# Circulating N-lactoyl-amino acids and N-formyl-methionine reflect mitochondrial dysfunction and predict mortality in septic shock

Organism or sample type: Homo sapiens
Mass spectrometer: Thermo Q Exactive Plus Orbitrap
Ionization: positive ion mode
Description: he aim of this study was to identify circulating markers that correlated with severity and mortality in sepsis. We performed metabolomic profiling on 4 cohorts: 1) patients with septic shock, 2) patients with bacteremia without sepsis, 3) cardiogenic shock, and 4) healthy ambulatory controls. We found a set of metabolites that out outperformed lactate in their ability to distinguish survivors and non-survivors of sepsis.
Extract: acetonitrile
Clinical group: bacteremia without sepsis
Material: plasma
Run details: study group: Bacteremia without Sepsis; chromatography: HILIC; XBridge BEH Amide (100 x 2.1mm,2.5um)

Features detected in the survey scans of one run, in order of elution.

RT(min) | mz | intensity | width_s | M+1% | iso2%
8.23 | 147.107 | 1.9e5 | 15 | - | -
8.23 | 97.076 | 1.1e5 | 55 | - | -
8.23 | 273.080 | 9.8e4 | 25 | - | -
8.23 | 536.078 | 8.7e4 | 22 | 33 | -
8.23 | 98.060 | 8.5e4 | 57 | - | -
8.23 | 147.121 | 7.3e4 | 7 | - | -
8.23 | 327.009 | 6.6e4 | 29 | - | -
8.23 | 111.092 | 4.5e4 | 22 | - | -
8.25 | 260.197 | 2.5e5 | 9 | 10 | -
8.25 | 179.128 | 2.3e5 | 11 | 19 | -
8.25 | 357.249 | 1.9e5 | 11 | - | -
8.25 | 311.035 | 1.6e5 | 21 | - | -
8.25 | 231.069 | 1.1e5 | 25 | - | -
8.25 | 134.094 | 9.4e4 | 33 | - | -
8.25 | 116.075 | 7.7e4 | 33 | - | -
8.25 | 297.041 | 6.9e4 | 24 | - | -
8.25 | 189.169 | 6.2e4 | 7 | - | -
8.25 | 118.075 | 6.1e4 | 31 | - | -
8.25 | 135.101 | 5.6e4 | 34 | - | -
8.25 | 225.207 | 5.3e4 | 39 | - | -
8.25 | 505.149 | 4.1e4 | 12 | - | -
8.32 | 144.102 | 2.9e5 | 16 | - | -
8.34 | 117.074 | 5.2e5 | 37 | - | -
8.34 | 171.053 | 9.5e4 | 25 | - | -
8.34 | 116.067 | 6.9e4 | 18 | - | -
8.34 | 146.081 | 6.0e4 | 502 | - | -
8.36 | 126.091 | 3.8e4 | 24 | - | -
8.38 | 132.077 | 4.6e4 | 9 | - | -
8.40 | 87.046 | 5.2e4 | 18 | - | -
8.40 | 142.061 | 3.7e4 | 465 | - | -
8.42 | 114.092 | 5.1e5 | 154 | - | -
8.42 | 133.092 | 6.5e4 | 11 | - | -
8.42 | 133.093 | 5.1e4 | 10 | - | -
8.42 | 164.921 | 3.9e4 | 209 | - | -
8.44 | 163.108 | 7.1e4 | 41 | - | -
8.44 | 130.159 | 6.0e4 | 277 | - | -
8.53 | 116.067 | 4.4e4 | 15 | - | -
8.55 | 130.123 | 5.3e4 | 13 | - | -
8.55 | 309.166 | 5.0e4 | 45 | - | -
8.55 | 116.067 | 4.8e4 | 32 | - | -
